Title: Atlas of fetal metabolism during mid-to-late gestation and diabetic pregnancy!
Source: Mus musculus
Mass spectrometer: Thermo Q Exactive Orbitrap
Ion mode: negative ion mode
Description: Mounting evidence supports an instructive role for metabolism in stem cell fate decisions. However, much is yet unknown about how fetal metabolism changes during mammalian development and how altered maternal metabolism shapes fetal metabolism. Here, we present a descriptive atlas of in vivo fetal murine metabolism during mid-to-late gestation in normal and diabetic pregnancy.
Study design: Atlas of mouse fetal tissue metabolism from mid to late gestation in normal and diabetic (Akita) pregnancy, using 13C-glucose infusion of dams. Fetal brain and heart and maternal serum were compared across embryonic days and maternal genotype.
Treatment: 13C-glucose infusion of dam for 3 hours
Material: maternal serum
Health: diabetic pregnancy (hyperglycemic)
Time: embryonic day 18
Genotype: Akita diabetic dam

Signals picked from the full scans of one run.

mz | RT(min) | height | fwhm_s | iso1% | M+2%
430.011 | 3.48 | 3.7e4 | 13 | - | -
223.079 | 3.48 | 2.8e4 | 42 | - | -
263.038 | 3.48 | 2.6e4 | 45 | - | -
211.959 | 3.48 | 2.4e4 | 16 | - | -
200.001 | 3.48 | 2.3e4 | 54 | - | -
116.049 | 3.48 | 1.7e4 | 26 | - | -
90.017 | 3.53 | 3.3e5 | 32 | - | -
132.011 | 3.53 | 2.8e5 | 36 | - | -
233.983 | 3.53 | 2.7e5 | 23 | 8 | -
446.991 | 3.53 | 2.2e5 | 16 | 19 | -
423.088 | 3.53 | 2.1e5 | 23 | 16 | -
385.966 | 3.53 | 1.7e5 | 20 | - | -
259.013 | 3.53 | 1.4e5 | 54 | - | -
79.955 | 3.53 | 1.2e5 | 51 | - | -
425.010 | 3.53 | 6.6e4 | 13 | - | -
273.975 | 3.53 | 6.5e4 | 23 | - | -
249.957 | 3.53 | 4.4e4 | 16 | - | -
462.965 | 3.53 | 4.0e4 | 13 | - | -
489.939 | 3.53 | 3.8e4 | 20 | - | -
204.095 | 3.53 | 3.7e4 | 32 | - | -
463.942 | 3.53 | 3.2e4 | 13 | - | -
135.943 | 3.53 | 3.0e4 | 250 | - | -
215.066 | 3.53 | 3.0e4 | 104 | - | -
401.044 | 3.53 | 2.5e4 | 16 | - | -
428.111 | 3.53 | 2.0e4 | 13 | - | -
260.128 | 3.53 | 1.6e4 | 36 | - | -
339.947 | 3.53 | 1.6e4 | 16 | - | -
212.036 | 3.58 | 1.2e5 | 16 | - | -
212.081 | 3.58 | 6.1e4 | 13 | - | -
132.043 | 3.58 | 4.7e4 | 20 | - | -
507.949 | 3.58 | 4.1e4 | 23 | - | -
195.032 | 3.58 | 2.5e4 | 39 | - | -
256.093 | 3.58 | 2.2e4 | 36 | - | -
86.023 | 3.58 | 1.9e4 | 19 | - | -
338.087 | 3.58 | 1.7e4 | 39 | - | -
402.012 | 3.64 | 4.9e5 | 19 | 17 | 5
122.023 | 3.64 | 7.5e4 | 39 | - | -
119.049 | 3.64 | 4.6e4 | 38 | - | -
220.935 | 3.64 | 3.8e4 | 104 | - | -
315.001 | 3.64 | 3.0e4 | 19 | - | -
253.107 | 3.64 | 2.6e4 | 51 | - | -
479.122 | 3.64 | 2.3e4 | 45 | - | -
299.089 | 3.64 | 1.9e4 | 42 | - | -
165.054 | 3.69 | 1.8e5 | 32 | - | -
221.029 | 3.69 | 6.8e4 | 35 | - | -
171.076 | 3.69 | 5.9e4 | 48 | - | -
153.018 | 3.69 | 5.0e4 | 26 | - | -
182.979 | 3.69 | 2.8e4 | 58 | - | -
248.113 | 3.69 | 2.7e4 | 73 | - | -
271.058 | 3.69 | 2.4e4 | 51 | - | -
121.064 | 3.69 | 2.1e4 | 29 | - | -
133.059 | 3.69 | 1.8e4 | 23 | - | -
407.013 | 3.75 | 2.5e5 | 23 | 17 | 29
198.953 | 3.75 | 9.8e4 | 161 | - | -
675.291 | 3.75 | 5.5e4 | 26 | 36 | -
449.023 | 3.75 | 4.3e4 | 23 | - | -
411.039 | 3.75 | 3.4e4 | 26 | - | -
423.994 | 3.75 | 3.2e4 | 19 | - | -
168.021 | 3.75 | 2.6e4 | 28 | - | -
232.923 | 3.75 | 2.2e4 | 58 | - | -
134.046 | 3.75 | 1.9e4 | 51 | - | -
213.184 | 3.75 | 1.6e4 | 16 | - | -
145.049 | 3.80 | 5.5e5 | 35 | 17 | 15
161.007 | 3.80 | 3.6e5 | 29 | 8 | -
185.012 | 3.80 | 1.2e5 | 48 | - | -
210.985 | 3.80 | 9.3e4 | 29 | - | -
164.001 | 3.80 | 9.3e4 | 32 | - | -
110.974 | 3.80 | 7.6e4 | 23 | - | -
382.023 | 3.80 | 5.2e4 | 16 | - | -
130.065 | 3.80 | 4.1e4 | 25 | - | -
192.013 | 3.80 | 4.0e4 | 19 | - | -
300.986 | 3.80 | 3.2e4 | 13 | - | -
197.956 | 3.80 | 2.7e4 | 89 | - | -
243.134 | 3.80 | 2.6e4 | 67 | - | -
182.976 | 3.80 | 2.5e4 | 19 | - | -
320.087 | 3.80 | 2.4e4 | 28 | - | -
138.999 | 3.80 | 2.2e4 | 13 | - | -
422.072 | 3.80 | 2.2e4 | 16 | - | -
120.995 | 3.80 | 2.1e4 | 13 | - | -
174.054 | 3.85 | 3.3e5 | 28 | 17 | -
371.035 | 3.85 | 1.5e5 | 32 | 17 | -
182.954 | 3.85 | 8.8e4 | 139 | - | -
400.090 | 3.85 | 6.0e4 | 35 | - | -
182.938 | 3.85 | 5.7e4 | 32 | - | -
370.953 | 3.85 | 5.6e4 | 32 | - | -
215.127 | 3.85 | 3.7e4 | 67 | - | -
488.115 | 3.85 | 3.6e4 | 25 | - | -
202.071 | 3.85 | 3.6e4 | 51 | - | -
166.040 | 3.85 | 3.5e4 | 31 | - | -
256.154 | 3.85 | 3.2e4 | 13 | - | -
250.977 | 3.85 | 2.4e4 | 23 | - | -
328.106 | 3.85 | 2.3e4 | 13 | - | -
85.003 | 3.85 | 2.0e4 | 67 | - | -
130.049 | 3.91 | 6.0e5 | 44 | 8 | -
103.027 | 3.91 | 4.1e5 | 13 | - | -
103.012 | 3.91 | 1.7e5 | 22 | - | -
103.030 | 3.91 | 9.1e4 | 16 | - | -
103.048 | 3.91 | 8.0e4 | 25 | - | -
103.044 | 3.91 | 5.9e4 | 19 | - | -
187.998 | 3.91 | 5.7e4 | 31 | - | -
180.032 | 3.91 | 4.8e4 | 48 | - | -
353.032 | 3.91 | 4.1e4 | 22 | - | -
166.024 | 3.91 | 2.9e4 | 22 | - | -
362.967 | 3.91 | 2.9e4 | 29 | - | -
197.057 | 3.91 | 2.1e4 | 35 | - | -
103.066 | 3.96 | 2.9e5 | 19 | - | -
147.064 | 3.96 | 1.2e5 | 44 | - | -
100.002 | 3.96 | 1.1e5 | 25 | - | -
190.070 | 3.96 | 1.0e5 | 51 | - | -
373.052 | 3.96 | 9.0e4 | 25 | - | -
133.049 | 3.96 | 8.2e4 | 48 | - | -
72.992 | 3.96 | 7.8e4 | 38 | - | -
190.016 | 3.96 | 6.9e4 | 38 | - | -
120.011 | 3.96 | 6.3e4 | 28 | - | -
103.045 | 3.96 | 6.2e4 | 25 | - | -
239.996 | 3.96 | 6.0e4 | 31 | - | -
184.966 | 3.96 | 5.9e4 | 94 | - | -
164.056 | 3.96 | 5.4e4 | 38 | - | -
377.104 | 3.96 | 4.2e4 | 35 | - | -
239.091 | 3.96 | 3.6e4 | 54 | - | -
193.081 | 3.96 | 3.0e4 | 28 | - | -
386.038 | 3.96 | 2.4e4 | 16 | - | -
164.953 | 3.96 | 2.1e4 | 51 | - | -
298.105 | 4.01 | 4.6e5 | 48 | - | -
218.102 | 4.01 | 2.6e5 | 54 | 10 | -
181.026 | 4.01 | 2.5e5 | 48 | - | -
339.981 | 4.01 | 1.2e5 | 28 | - | -
139.050 | 4.01 | 8.8e4 | 34 | - | -
115.002 | 4.01 | 8.8e4 | 29 | - | -
298.159 | 4.01 | 6.5e4 | 38 | - | -
215.072 | 4.01 | 5.3e4 | 19 | - | -
235.071 | 4.01 | 3.9e4 | 19 | - | -
326.123 | 4.01 | 3.7e4 | 44 | - | -
166.038 | 4.01 | 3.5e4 | 22 | - | -
222.990 | 4.01 | 2.5e4 | 19 | - | -
166.009 | 4.01 | 2.5e4 | 22 | - | -
354.991 | 4.01 | 2.3e4 | 41 | - | -
112.039 | 4.01 | 2.3e4 | 58 | - | -
417.959 | 4.01 | 2.0e4 | 16 | - | -
327.126 | 4.01 | 1.7e4 | 19 | - | -
196.027 | 4.06 | 5.3e5 | 31 | 12 | 5
183.041 | 4.06 | 4.2e5 | 41 | - | -
103.026 | 4.06 | 3.6e5 | 13 | - | -
89.031 | 4.06 | 2.7e5 | 12 | - | -
103.052 | 4.06 | 1.0e5 | 31 | - | -
92.040 | 4.06 | 9.1e4 | 35 | - | -
203.031 | 4.06 | 7.9e4 | 31 | - | -
355.014 | 4.06 | 7.3e4 | 31 | - | -
91.038 | 4.06 | 7.1e4 | 9 | - | -
163.038 | 4.06 | 6.1e4 | 38 | - | -
103.032 | 4.06 | 5.7e4 | 19 | - | -
179.010 | 4.06 | 5.4e4 | 38 | - | -
392.136 | 4.06 | 5.0e4 | 25 | - | -
293.142 | 4.06 | 4.1e4 | 35 | - | -
150.021 | 4.06 | 3.8e4 | 38 | - | -
225.112 | 4.06 | 3.8e4 | 57 | - | -
332.143 | 4.06 | 3.5e4 | 31 | - | -
165.067 | 4.06 | 3.1e4 | 13 | - | -
353.113 | 4.06 | 2.9e4 | 19 | - | -
359.123 | 4.06 | 2.8e4 | 45 | - | -
260.058 | 4.06 | 2.5e4 | 15 | - | -
218.995 | 4.06 | 2.3e4 | 13 | - | -
208.060 | 4.06 | 2.2e4 | 31 | - | -
185.117 | 4.06 | 2.1e4 | 64 | - | -
103.010 | 4.12 | 3.4e5 | 22 | - | -
103.067 | 4.12 | 2.7e5 | 28 | - | -
338.035 | 4.12 | 1.9e5 | 25 | - | -
147.043 | 4.12 | 1.2e5 | 25 | - | -
164.047 | 4.12 | 7.7e4 | 19 | - | -
164.015 | 4.12 | 6.8e4 | 15 | - | -
203.070 | 4.12 | 5.0e4 | 25 | - | -
279.067 | 4.12 | 5.0e4 | 25 | - | -
351.131 | 4.12 | 4.9e4 | 15 | - | -
408.139 | 4.12 | 4.9e4 | 19 | - | -
272.964 | 4.12 | 4.3e4 | 12 | - | -
342.091 | 4.12 | 4.2e4 | 48 | - | -
92.019 | 4.12 | 4.0e4 | 32 | - | -
248.053 | 4.12 | 3.9e4 | 22 | - | -
411.088 | 4.12 | 3.8e4 | 35 | - | -
172.060 | 4.12 | 3.5e4 | 106 | - | -
177.075 | 4.12 | 3.2e4 | 80 | - | -
180.984 | 4.12 | 3.0e4 | 25 | - | -
114.956 | 4.12 | 2.6e4 | 73 | - | -
375.157 | 4.12 | 2.6e4 | 12 | - | -
136.047 | 4.12 | 1.6e4 | 19 | - | -
201.056 | 4.17 | 5.8e5 | 28 | 20 | 12
92.043 | 4.17 | 3.2e5 | 16 | - | -
103.050 | 4.17 | 3.2e5 | 25 | - | -
92.024 | 4.17 | 2.7e5 | 12 | - | -
199.036 | 4.17 | 2.1e5 | 42 | - | -
92.057 | 4.17 | 2.0e5 | 36 | - | -
82.952 | 4.17 | 1.6e5 | 22 | - | -
200.060 | 4.17 | 1.5e5 | 28 | 20 | 80
410.155 | 4.17 | 8.6e4 | 28 | - | -
292.139 | 4.17 | 7.6e4 | 35 | - | -
412.101 | 4.17 | 6.9e4 | 28 | - | -
410.085 | 4.17 | 6.2e4 | 25 | - | -
329.038 | 4.17 | 6.1e4 | 19 | - | -
164.094 | 4.17 | 5.8e4 | 22 | - | -
299.108 | 4.17 | 5.6e4 | 48 | - | -
84.950 | 4.17 | 5.2e4 | 28 | - | -
336.897 | 4.17 | 4.9e4 | 118 | - | -
327.022 | 4.17 | 3.8e4 | 13 | - | -
267.058 | 4.17 | 3.7e4 | 22 | - | -
182.974 | 4.17 | 3.4e4 | 57 | - | -
357.006 | 4.17 | 3.2e4 | 35 | - | -
299.123 | 4.17 | 3.0e4 | 22 | - | -
312.071 | 4.17 | 2.8e4 | 25 | - | -
427.110 | 4.17 | 2.8e4 | 16 | - | -
220.145 | 4.17 | 2.3e4 | 83 | - | -
89.035 | 4.22 | 3.8e5 | 19 | - | -
245.138 | 4.22 | 9.0e4 | 51 | - | -
221.011 | 4.22 | 6.9e4 | 29 | - | -
216.086 | 4.22 | 6.1e4 | 48 | - | -
243.061 | 4.22 | 5.2e4 | 38 | - | -
427.133 | 4.22 | 4.0e4 | 19 | - | -
166.956 | 4.22 | 3.7e4 | 115 | - | -
148.060 | 4.22 | 3.5e4 | 32 | - | -
425.118 | 4.22 | 3.1e4 | 15 | - | -
74.023 | 4.22 | 2.9e4 | 28 | - | -
350.108 | 4.22 | 2.4e4 | 22 | - | -
266.009 | 4.22 | 2.2e4 | 67 | - | -
188.044 | 4.27 | 6.1e5 | 26 | - | -
89.015 | 4.27 | 5.8e5 | 12 | 11 | -
186.044 | 4.27 | 4.9e5 | 26 | - | -
189.047 | 4.27 | 4.5e5 | 26 | - | -
189.054 | 4.27 | 2.8e5 | 16 | 17 | 81
90.035 | 4.27 | 2.7e5 | 16 | - | -
90.003 | 4.27 | 2.1e5 | 32 | - | -
193.061 | 4.27 | 2.0e5 | 26 | - | -
71.012 | 4.27 | 1.7e5 | 58 | - | -
233.082 | 4.27 | 1.5e5 | 22 | - | -
91.006 | 4.27 | 1.4e5 | 32 | - | -
238.091 | 4.27 | 9.4e4 | 36 | - | -
174.039 | 4.27 | 8.7e4 | 32 | - | -
122.966 | 4.27 | 8.5e4 | 145 | - | -
337.074 | 4.27 | 6.2e4 | 51 | - | -
232.086 | 4.27 | 5.6e4 | 19 | - | -
238.042 | 4.27 | 4.0e4 | 19 | - | -
165.996 | 4.27 | 2.9e4 | 77 | - | -
167.016 | 4.27 | 2.8e4 | 38 | - | -
199.027 | 4.27 | 2.7e4 | 28 | - | -
184.044 | 4.27 | 2.7e4 | 28 | - | -
167.052 | 4.27 | 2.7e4 | 131 | - | -
211.007 | 4.27 | 2.6e4 | 26 | - | -
341.086 | 4.27 | 2.2e4 | 54 | - | -
92.056 | 4.32 | 5.1e5 | 22 | - | -
239.039 | 4.32 | 1.5e5 | 29 | - | -
250.036 | 4.32 | 1.5e5 | 121 | - | -
235.081 | 4.32 | 1.3e5 | 36 | - | -
188.050 | 4.32 | 1.1e5 | 22 | - | -
92.039 | 4.32 | 1.0e5 | 23 | - | -
115.002 | 4.32 | 9.2e4 | 19 | - | -
93.034 | 4.32 | 8.0e4 | 22 | - | -
93.037 | 4.32 | 6.6e4 | 29 | - | -
296.098 | 4.32 | 6.4e4 | 35 | - | -
339.081 | 4.32 | 5.6e4 | 45 | - | -
179.054 | 4.32 | 5.0e4 | 39 | - | -
161.063 | 4.32 | 4.2e4 | 41 | - | -
184.988 | 4.32 | 3.8e4 | 70 | - | -
133.030 | 4.32 | 3.5e4 | 26 | - | -
96.983 | 4.32 | 3.2e4 | 54 | - | -
257.923 | 4.32 | 3.1e4 | 109 | - | -
340.084 | 4.32 | 3.1e4 | 35 | - | -
187.023 | 4.32 | 3.1e4 | 20 | - | -
215.046 | 4.32 | 3.0e4 | 51 | - | -
253.085 | 4.32 | 2.9e4 | 34 | - | -
160.039 | 4.32 | 2.7e4 | 35 | - | -
110.023 | 4.32 | 2.6e4 | 93 | - | -
222.014 | 4.32 | 2.0e4 | 19 | - | -
89.034 | 4.38 | 4.6e5 | 26 | - | -
92.042 | 4.38 | 3.6e5 | 33 | - | -
89.017 | 4.38 | 3.4e5 | 26 | 14 | 13
92.045 | 4.38 | 1.7e5 | 19 | - | -
270.974 | 4.38 | 1.6e5 | 29 | - | -
90.035 | 4.38 | 1.4e5 | 26 | - | -
168.048 | 4.38 | 1.4e5 | 286 | - | -
263.022 | 4.38 | 1.3e5 | 26 | - | -
287.988 | 4.38 | 9.6e4 | 26 | - | -
246.080 | 4.38 | 7.2e4 | 32 | - | -
115.019 | 4.38 | 6.5e4 | 32 | - | -
188.060 | 4.38 | 6.2e4 | 20 | - | -
236.092 | 4.38 | 4.9e4 | 22 | - | -
192.996 | 4.38 | 4.6e4 | 29 | - | -
328.044 | 4.38 | 4.4e4 | 32 | - | -
226.107 | 4.38 | 3.8e4 | 96 | - | -
317.015 | 4.38 | 3.7e4 | 22 | - | -
241.101 | 4.38 | 3.6e4 | 39 | - | -
145.013 | 4.38 | 3.0e4 | 26 | - | -
117.035 | 4.38 | 2.5e4 | 36 | - | -
272.017 | 4.38 | 2.4e4 | 29 | - | -
261.020 | 4.38 | 2.1e4 | 22 | - | -
89.011 | 4.43 | 4.2e5 | 13 | 14 | 10
288.985 | 4.43 | 3.7e5 | 26 | 14 | 12
90.017 | 4.43 | 2.6e5 | 26 | - | -
226.082 | 4.43 | 2.2e5 | 29 | - | -
89.016 | 4.43 | 2.1e5 | 26 | - | -
170.995 | 4.43 | 2.1e5 | 145 | - | -
206.045 | 4.43 | 1.4e5 | 151 | - | -
182.936 | 4.43 | 1.3e5 | 93 | - | -
291.995 | 4.43 | 1.1e5 | 26 | - | -
142.086 | 4.43 | 9.7e4 | 33 | - | -
236.084 | 4.43 | 9.1e4 | 36 | - | -
237.089 | 4.43 | 8.2e4 | 58 | - | -
192.066 | 4.43 | 7.6e4 | 26 | - | -
130.079 | 4.43 | 7.6e4 | 13 | - | -
110.034 | 4.43 | 6.0e4 | 32 | - | -
269.978 | 4.43 | 5.8e4 | 29 | - | -
273.984 | 4.43 | 5.7e4 | 29 | - | -
366.961 | 4.43 | 5.5e4 | 16 | - | -
164.034 | 4.43 | 4.5e4 | 32 | - | -
381.201 | 4.43 | 4.5e4 | 145 | - | -
338.077 | 4.43 | 4.4e4 | 48 | - | -
358.149 | 4.43 | 4.4e4 | 17 | - | -
223.038 | 4.43 | 4.4e4 | 23 | - | -
167.064 | 4.43 | 4.3e4 | 36 | - | -
149.054 | 4.43 | 3.6e4 | 20 | - | -
96.007 | 4.43 | 3.6e4 | 253 | - | -
290.998 | 4.43 | 3.2e4 | 13 | - | -
94.048 | 4.43 | 3.1e4 | 20 | - | -
166.029 | 4.43 | 3.0e4 | 253 | - | -
409.112 | 4.43 | 2.7e4 | 39 | - | -
240.098 | 4.43 | 2.6e4 | 29 | - | -
135.028 | 4.43 | 2.1e4 | 93 | - | -
89.001 | 4.49 | 5.4e5 | 23 | - | -
172.956 | 4.49 | 3.2e5 | 35 | - | -
167.056 | 4.49 | 1.5e5 | 277 | - | -
336.071 | 4.49 | 1.2e5 | 54 | - | -
130.092 | 4.49 | 9.4e4 | 20 | - | -
181.016 | 4.49 | 8.8e4 | 23 | - | -
219.076 | 4.49 | 7.4e4 | 29 | - | -
174.076 | 4.49 | 7.2e4 | 29 | - | -
170.100 | 4.49 | 6.3e4 | 26 | - | -
162.021 | 4.49 | 6.0e4 | 20 | - | -
291.088 | 4.49 | 6.0e4 | 13 | - | -
376.171 | 4.49 | 5.4e4 | 13 | - | -
238.107 | 4.49 | 5.3e4 | 157 | - | -
192.032 | 4.49 | 5.3e4 | 26 | - | -
130.066 | 4.49 | 5.1e4 | 13 | - | -
78.994 | 4.49 | 5.0e4 | 23 | - | -
343.062 | 4.49 | 4.9e4 | 17 | - | -
387.075 | 4.49 | 4.2e4 | 17 | - | -
130.095 | 4.49 | 4.1e4 | 29 | - | -
184.932 | 4.49 | 4.1e4 | 161 | - | -
377.140 | 4.49 | 3.9e4 | 136 | - | -
232.923 | 4.49 | 3.6e4 | 13 | - | -
185.055 | 4.49 | 3.6e4 | 23 | - | -
225.086 | 4.49 | 3.4e4 | 45 | - | -
393.070 | 4.49 | 3.2e4 | 26 | - | -
208.933 | 4.49 | 3.0e4 | 23 | - | -
243.086 | 4.49 | 2.9e4 | 41 | - | -
210.079 | 4.49 | 2.5e4 | 162 | - | -
190.034 | 4.49 | 2.2e4 | 20 | - | -
173.055 | 4.54 | 4.2e5 | 36 | - | -
207.076 | 4.54 | 2.9e5 | 20 | - | -
243.122 | 4.54 | 2.3e5 | 33 | - | -
324.165 | 4.54 | 1.4e5 | 17 | - | -
155.044 | 4.54 | 1.2e5 | 20 | - | -
304.051 | 4.54 | 1.2e5 | 17 | - | -
74.023 | 4.54 | 7.8e4 | 29 | - | -
112.959 | 4.54 | 7.0e4 | 289 | - | -
154.945 | 4.54 | 6.9e4 | 29 | - | -
116.958 | 4.54 | 6.1e4 | 268 | - | -
159.028 | 4.54 | 6.0e4 | 33 | - | -
170.078 | 4.54 | 4.9e4 | 23 | - | -
253.037 | 4.54 | 4.0e4 | 13 | - | -
226.074 | 4.54 | 4.0e4 | 17 | - | -
347.109 | 4.54 | 3.7e4 | 20 | - | -
199.090 | 4.54 | 3.4e4 | 20 | - | -
375.021 | 4.54 | 3.4e4 | 13 | - | -
227.091 | 4.54 | 3.2e4 | 67 | - | -
183.101 | 4.54 | 2.9e4 | 45 | - | -
214.069 | 4.54 | 2.7e4 | 33 | - | -
267.050 | 4.54 | 2.4e4 | 20 | - | -
310.128 | 4.54 | 2.3e4 | 51 | - | -
253.091 | 4.54 | 2.2e4 | 16 | - | -
196.071 | 4.60 | 4.0e5 | 32 | 10 | -
160.096 | 4.60 | 1.8e5 | 29 | - | -
130.101 | 4.60 | 1.5e5 | 17 | - | -
158.117 | 4.60 | 1.4e5 | 33 | - | -
197.020 | 4.60 | 1.3e5 | 23 | - | -
161.044 | 4.60 | 1.2e5 | 51 | - | -
130.091 | 4.60 | 1.1e5 | 29 | - | -
270.100 | 4.60 | 9.1e4 | 26 | - | -
348.089 | 4.60 | 8.9e4 | 26 | - | -
115.002 | 4.60 | 8.4e4 | 51 | - | -
230.113 | 4.60 | 6.1e4 | 29 | - | -
131.083 | 4.60 | 5.9e4 | 39 | - | -
131.044 | 4.60 | 5.7e4 | 32 | - | -
130.096 | 4.60 | 5.7e4 | 26 | - | -
301.999 | 4.60 | 5.6e4 | 13 | - | -
130.075 | 4.60 | 4.8e4 | 33 | - | -
205.089 | 4.60 | 4.5e4 | 33 | - | -
291.039 | 4.60 | 4.3e4 | 29 | - | -
144.044 | 4.60 | 4.2e4 | 13 | - | -
151.005 | 4.60 | 3.9e4 | 16 | - | -
182.980 | 4.60 | 3.3e4 | 36 | - | -
160.948 | 4.60 | 2.8e4 | 57 | - | -
182.943 | 4.60 | 2.8e4 | 85 | - | -
248.056 | 4.60 | 2.6e4 | 13 | - | -
